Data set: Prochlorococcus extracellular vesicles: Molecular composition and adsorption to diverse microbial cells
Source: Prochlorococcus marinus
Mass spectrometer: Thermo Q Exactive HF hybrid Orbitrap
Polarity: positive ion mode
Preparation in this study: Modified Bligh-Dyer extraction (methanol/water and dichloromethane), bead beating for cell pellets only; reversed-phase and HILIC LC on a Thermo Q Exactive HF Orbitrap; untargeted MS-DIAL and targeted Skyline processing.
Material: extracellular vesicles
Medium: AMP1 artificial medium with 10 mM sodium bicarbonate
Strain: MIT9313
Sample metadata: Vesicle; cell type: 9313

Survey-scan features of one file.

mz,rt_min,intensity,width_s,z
202.180,11.01,6.7e4,213,-
95.025,11.01,6.1e4,146,-
181.040,11.01,5.8e4,87,-
140.057,11.01,4.2e4,32,-
157.074,11.02,5.2e5,12,1
163.076,11.02,4.6e4,54,-
111.069,11.04,1.2e5,13,-
139.050,11.04,4.1e4,78,-
187.098,11.04,3.9e4,53,-
103.098,11.05,8.9e4,151,-
238.123,11.07,3.3e5,9,1
196.062,11.07,1.8e5,8,-
125.108,11.07,1.6e5,188,-
254.053,11.07,1.6e5,9,1
195.028,11.07,8.3e4,9,-
126.077,11.07,6.4e4,24,-
144.081,11.07,5.5e4,45,-
250.051,11.07,4.8e4,30,-
95.061,11.09,5.4e5,171,-
197.096,11.09,5.1e5,8,1
255.087,11.09,2.8e5,9,1
142.119,11.09,1.1e5,11,-
271.064,11.09,1.0e5,9,-
343.054,11.09,8.1e4,9,-
171.185,11.09,7.0e4,38,-
188.093,11.09,5.8e4,93,-
122.097,11.09,5.4e4,192,-
313.044,11.09,5.1e4,11,-
180.113,11.09,4.6e4,175,-
270.030,11.09,4.1e4,8,-
313.077,11.10,6.5e4,8,-
134.101,11.10,6.3e4,8,-
90.055,11.10,4.4e4,185,-
252.207,11.10,4.1e4,13,-
299.077,11.10,4.0e4,5,-
141.085,11.12,4.6e4,33,-
99.056,11.13,5.2e5,228,-
272.295,11.13,7.0e4,100,-
171.088,11.13,6.1e4,55,-
123.055,11.15,6.1e4,37,-
191.093,11.15,5.0e4,180,-
189.113,11.15,4.7e4,61,-
272.970,11.15,4.5e4,50,-
119.090,11.16,3.6e5,749,-
106.087,11.16,1.9e5,175,-
353.936,11.16,9.2e4,96,-
355.934,11.16,5.0e4,86,-
531.200,11.16,4.4e4,80,-
225.207,11.18,2.9e5,170,-
104.107,11.18,2.5e5,30,-
187.108,11.18,6.2e4,97,-
172.108,11.18,5.4e4,96,-
236.128,11.18,3.9e4,13,-
318.112,11.20,1.2e5,153,-
126.092,11.20,3.9e4,33,-
130.086,11.21,3.4e5,753,-
193.065,11.21,4.7e4,6,-
313.996,11.21,4.4e4,17,-
359.139,11.21,4.3e4,85,-
130.123,11.24,5.7e5,61,1
128.954,11.24,3.1e5,150,-
157.097,11.24,6.3e4,92,-
153.102,11.24,5.4e4,125,-
252.144,11.26,9.0e4,75,-
587.453,11.26,7.9e4,98,-
296.046,11.26,4.8e4,108,-
140.682,11.26,4.2e4,48,-
220.170,11.28,4.8e4,65,-
244.264,11.29,1.9e5,215,1
241.155,11.29,5.5e4,174,-
126.077,11.29,5.3e4,23,-
153.139,11.29,5.0e4,34,-
132.077,11.29,5.0e4,90,-
96.081,11.29,4.9e4,216,-
146.118,11.31,7.2e4,100,-
373.093,11.31,6.2e4,65,-
178.109,11.31,4.9e4,127,-
153.113,11.31,4.1e4,33,-
176.139,11.32,4.2e4,22,-
143.114,11.36,4.1e4,70,-
121.076,11.37,4.7e4,140,-
223.053,11.40,5.4e4,145,-
80.948,11.40,4.0e4,30,-
167.061,11.42,4.8e4,8,-
141.547,11.42,3.9e4,35,-
131.118,11.44,3.1e5,172,-
285.030,11.45,5.2e4,34,-
107.061,11.45,4.2e4,162,-
142.119,11.47,8.4e4,9,-
260.010,11.48,4.5e4,86,-
313.176,11.48,4.4e4,63,-
239.149,11.48,4.1e4,78,-
288.290,11.48,4.1e4,33,-
146.093,11.50,1.2e5,111,-
499.951,11.50,4.7e4,26,-
140.057,11.50,4.0e4,17,-
158.015,11.56,4.2e4,27,-
210.113,11.56,3.9e4,49,-
209.026,11.56,3.9e4,7,-
119.082,11.59,4.4e5,5,-
186.160,11.59,1.7e5,47,-
164.034,11.59,6.3e4,113,-
192.138,11.61,5.6e4,58,-
126.077,11.61,5.3e4,9,-
212.164,11.61,4.3e4,142,-
210.072,11.61,4.0e4,39,-
186.222,11.62,5.2e4,109,-
395.008,11.62,3.9e4,28,-
163.033,11.64,4.1e5,148,-
220.990,11.64,8.4e4,115,-
156.042,11.66,5.3e4,7,-
167.061,11.66,4.3e4,19,-
111.092,11.67,5.8e5,45,-
129.102,11.67,1.5e5,118,-
156.113,11.67,6.7e4,66,-
152.118,11.67,5.6e4,6,-
156.984,11.67,5.3e4,19,-
226.211,11.67,4.1e4,89,-
85.051,11.67,3.9e4,69,-
87.092,11.69,5.4e5,5,-
126.103,11.69,2.8e5,110,-
113.108,11.69,1.2e5,9,-
158.154,11.70,1.0e5,709,-
203.036,11.70,4.7e4,9,-
102.034,11.72,1.0e5,176,-
812.140,11.74,1.2e5,36,-
285.030,11.74,4.2e4,16,-
119.082,11.75,3.8e5,9,-
179.126,11.75,1.6e5,77,-
130.098,11.77,1.4e5,106,-
210.072,11.77,4.3e4,83,-
142.119,11.78,9.3e4,12,-
91.055,11.78,8.5e4,208,-
415.211,11.80,4.1e4,105,-
214.166,11.81,4.2e4,28,-
143.114,11.81,4.1e4,18,-
115.060,11.83,6.3e4,41,-
126.077,11.83,5.8e4,23,-
211.181,11.83,5.5e4,35,-
105.045,11.83,3.9e4,55,-
225.984,11.84,4.1e4,53,-
144.928,11.86,5.0e4,114,-
86.097,11.86,4.8e4,34,-
156.042,11.88,4.6e4,13,-
129.122,11.88,4.3e4,108,-
167.061,11.89,4.7e4,20,-
244.191,11.89,4.0e4,43,-
270.012,11.91,7.3e4,149,-
136.062,11.92,2.1e5,191,-
180.062,11.92,5.5e4,117,-
201.057,11.94,3.9e4,30,-
144.081,11.94,3.9e4,27,-
128.118,11.96,5.8e5,112,-
254.198,11.96,5.1e4,52,-
94.546,11.99,1.6e5,19,-
142.119,11.99,9.3e4,16,-
268.250,11.99,5.9e4,103,-
452.395,11.99,4.1e4,32,-
254.999,12.00,5.8e4,116,-
207.992,12.00,4.6e4,25,-
346.950,12.02,5.1e4,89,-
205.108,12.03,4.0e4,14,-
113.060,12.07,4.4e4,108,-
156.042,12.07,4.1e4,16,-
161.999,12.11,1.0e5,116,-
143.011,12.13,9.2e4,157,-
126.077,12.13,4.9e4,10,-
167.061,12.13,4.1e4,5,-
165.030,12.16,6.8e4,149,-
186.961,12.16,5.3e4,157,-
141.014,12.18,3.9e4,11,-
167.061,12.19,4.7e4,11,-
181.040,12.19,4.7e4,20,-
91.051,12.19,4.2e4,127,-
84.058,12.21,4.1e4,16,-
438.998,12.22,6.0e4,149,-
179.010,12.22,5.5e4,141,-
395.008,12.22,4.1e4,48,-
321.957,12.22,3.9e4,37,-
496.917,12.22,3.9e4,51,-
260.010,12.22,3.9e4,19,-
195.032,12.24,6.3e4,122,-
142.119,12.27,9.0e4,6,-
163.075,12.27,4.0e4,86,-
339.345,12.27,4.0e4,25,-
307.054,12.33,6.7e4,9,-
243.059,12.33,5.1e4,8,-
248.029,12.33,5.0e4,8,-
268.063,12.33,4.5e4,7,-
227.081,12.35,4.2e5,9,1
226.047,12.35,1.7e5,9,-
283.039,12.35,6.5e4,6,-
267.061,12.37,1.3e5,9,-
134.118,12.37,6.6e4,36,-
311.051,12.37,6.0e4,5,-
201.057,12.37,4.3e4,16,-
277.053,12.40,2.1e5,9,-
400.244,12.40,4.0e4,37,-
542.940,12.40,4.0e4,21,-
167.068,12.41,3.1e5,163,-
269.010,12.41,2.4e5,150,-
173.031,12.41,2.0e5,8,-
314.997,12.41,1.3e5,118,-
315.999,12.41,6.5e4,9,-
680.229,12.41,5.6e4,12,-
258.009,12.41,5.3e4,7,-
127.025,12.41,4.3e4,7,-
181.048,12.43,1.6e5,161,-
328.978,12.43,4.8e4,121,-
166.071,12.44,3.0e5,165,-
157.028,12.44,1.1e5,162,-
167.061,12.44,5.5e4,14,-
528.354,12.46,7.9e4,161,-
124.004,12.46,6.2e4,147,-
225.984,12.46,4.1e4,37,-
179.997,12.48,6.7e4,114,-
123.007,12.48,6.0e4,146,-
142.119,12.49,8.7e4,11,-
498.951,12.51,6.6e4,105,-
112.062,12.51,6.5e4,30,-
144.081,12.51,4.5e4,38,-
155.129,12.52,7.1e4,160,-
150.051,12.52,6.7e4,99,-
307.956,12.54,4.9e4,88,-
499.951,12.54,4.2e4,63,-
252.144,12.54,4.0e4,30,-
209.026,12.55,4.4e4,59,-
154.990,12.57,1.1e5,146,-
150.077,12.57,4.5e4,133,-
242.223,12.62,1.9e5,62,-
223.987,12.62,1.4e5,117,1
500.949,12.62,4.4e4,89,-
181.040,12.62,4.3e4,9,-
279.001,12.63,4.7e4,113,-
305.957,12.63,4.1e4,46,-
156.042,12.65,3.9e4,15,-
143.048,12.66,2.6e5,164,-
165.051,12.66,1.5e5,162,-
303.959,12.66,8.7e4,113,-
454.961,12.66,6.7e4,117,-
289.958,12.66,4.5e4,105,-
244.935,12.66,4.2e4,36,-
455.962,12.66,4.0e4,56,-
125.045,12.68,8.5e4,160,-
523.896,12.68,6.3e4,112,-
167.061,12.68,4.8e4,34,-
282.030,12.68,4.3e4,49,-
222.057,12.70,6.4e4,151,-
333.081,12.71,4.1e4,13,-
140.067,12.73,8.3e4,111,-
302.925,12.73,6.9e4,108,-
142.052,12.74,2.3e5,163,-
158.173,12.74,1.7e5,44,-
142.119,12.74,8.2e4,7,-
238.951,12.74,8.1e4,112,-
172.144,12.74,7.8e4,35,-
218.955,12.74,6.1e4,115,-
496.917,12.74,4.1e4,36,-
456.959,12.74,4.0e4,92,-
97.992,12.76,3.1e5,161,-
183.078,12.76,7.8e4,65,-
359.139,12.76,3.9e4,36,-
221.023,12.79,5.2e5,146,-
158.129,12.79,8.9e4,54,-
247.960,12.79,4.6e4,70,-
144.928,12.79,4.3e4,26,-
219.989,12.81,2.9e5,116,-
236.953,12.81,1.8e5,115,-
221.987,12.81,9.9e4,111,-
206.077,12.81,8.5e4,162,-
169.046,12.81,7.7e4,164,-
224.073,12.81,7.1e4,38,-
295.978,12.81,5.4e4,113,-
140.143,12.81,4.5e4,49,-
337.935,12.81,4.4e4,88,-
304.960,12.81,4.3e4,31,-
142.054,12.82,6.8e4,126,-
137.984,12.85,1.3e5,141,-
239.964,12.85,4.8e4,140,-
165.064,12.87,2.0e5,142,-
140.021,12.87,1.8e5,160,-
222.024,12.87,1.3e5,115,-
212.986,12.87,9.1e4,112,-
261.946,12.87,7.4e4,112,-
281.030,12.87,6.0e4,44,-
201.057,12.87,5.4e4,21,-
153.102,12.87,4.1e4,25,-
119.082,12.90,5.8e5,10,-
253.965,12.90,1.9e5,114,-
199.006,12.90,1.6e5,150,-
410.971,12.90,4.0e4,68,-
184.075,12.93,1.1e5,121,-
365.947,12.93,4.5e4,84,-
114.103,12.95,2.4e5,122,-
143.067,12.95,1.6e5,95,-
186.944,12.95,1.1e5,118,-
153.113,12.95,5.9e4,153,-
158.015,12.95,4.2e4,77,-
243.016,12.95,4.2e4,102,-
237.987,12.97,5.1e5,116,-
122.007,12.97,3.9e5,147,-
238.988,12.97,2.1e5,117,-
166.082,12.97,1.9e5,51,-
223.021,12.97,1.6e5,115,-
120.973,12.97,1.4e5,142,-
155.982,12.97,1.0e5,118,-
223.039,12.97,8.8e4,38,-
196.017,12.97,8.1e4,134,-
284.988,12.97,7.7e4,102,-
84.012,12.97,5.1e4,161,-
231.983,12.98,2.8e5,115,-
195.974,12.98,1.3e5,117,-
267.976,12.98,9.2e4,115,-
232.984,12.98,8.5e4,97,-
439.995,12.98,5.7e4,112,-
240.003,12.98,4.9e4,37,-
203.956,12.98,4.8e4,73,-
333.027,12.98,4.6e4,116,-
415.211,12.98,4.2e4,10,-
319.937,12.98,4.2e4,97,-
313.000,13.00,4.3e5,150,1
239.985,13.00,2.2e5,114,-
237.001,13.00,1.5e5,115,-
237.954,13.00,8.1e4,40,-
350.017,13.00,5.9e4,117,-
166.046,13.01,1.5e5,100,-
207.073,13.01,5.6e4,125,-
100.025,13.03,5.4e4,119,-
259.963,13.04,2.6e5,5,-
281.946,13.04,7.7e4,6,-
342.004,13.04,7.5e4,6,-
241.953,13.04,7.1e4,5,-
261.961,13.04,6.6e4,6,-
454.929,13.04,4.4e4,5,-
242.999,13.06,3.8e5,14,-
157.108,13.06,2.5e5,42,-
201.973,13.06,2.0e5,11,-
276.975,13.06,2.0e5,12,-
223.033,13.06,1.5e5,11,-
223.955,13.06,1.4e5,6,-
303.921,13.06,1.1e5,7,-
344.935,13.06,7.5e4,5,-
360.912,13.06,5.8e4,5,-
320.965,13.06,5.1e4,7,-
115.060,13.06,4.7e4,26,-
490.906,13.06,4.3e4,4,-
88.087,13.08,1.6e5,42,-
362.945,13.08,1.0e5,8,-
400.931,13.08,8.8e4,9,-
280.984,13.08,7.2e4,9,-
406.935,13.08,4.5e4,4,-
348.977,13.09,2.2e5,13,1
439.883,13.09,5.3e4,9,-
526.881,13.09,4.7e4,5,-
556.855,13.09,4.5e4,4,-
189.113,13.09,4.3e4,60,-
101.091,13.09,4.0e4,7,-
521.844,13.09,3.9e4,4,-
442.912,13.11,1.3e5,7,-
540.876,13.11,9.2e4,7,1
401.899,13.11,8.8e4,12,-
142.119,13.11,8.6e4,20,-
217.951,13.11,8.4e4,10,-
515.840,13.11,8.0e4,9,-
297.916,13.11,7.3e4,18,-
279.983,13.11,6.5e4,13,-
619.808,13.11,6.5e4,6,-
578.794,13.11,5.5e4,16,-
323.967,13.11,5.1e4,29,-
285.030,13.11,5.1e4,22,-
360.951,13.11,4.8e4,9,-
504.900,13.11,4.6e4,6,-
555.857,13.11,4.2e4,6,-
597.827,13.12,1.2e5,10,1
501.860,13.12,7.8e4,14,-
356.941,13.12,6.7e4,12,-
244.997,13.12,5.8e4,8,-
796.712,13.12,5.0e4,16,-
698.742,13.12,4.8e4,7,-
270.279,13.16,2.3e5,551,-
395.893,13.16,1.1e5,27,-
774.731,13.16,1.1e5,10,1
164.093,13.16,6.7e4,108,-
754.754,13.16,5.0e4,21,-
768.735,13.16,4.7e4,20,-
103.131,13.16,4.7e4,159,-
113.060,13.16,4.6e4,48,-
194.104,13.16,4.4e4,181,-
458.849,13.17,1.8e5,27,-
88.113,13.17,1.1e5,178,-
353.936,13.17,8.9e4,53,-
632.819,13.17,7.0e4,34,-
496.833,13.17,4.9e4,9,-
670.766,13.17,4.4e4,7,-
654.785,13.19,1.2e5,16,-
676.770,13.19,9.0e4,8,-
475.937,13.19,5.0e4,22,-
872.704,13.19,4.3e4,19,-
178.109,13.19,4.3e4,38,-
272.970,13.19,4.1e4,35,-
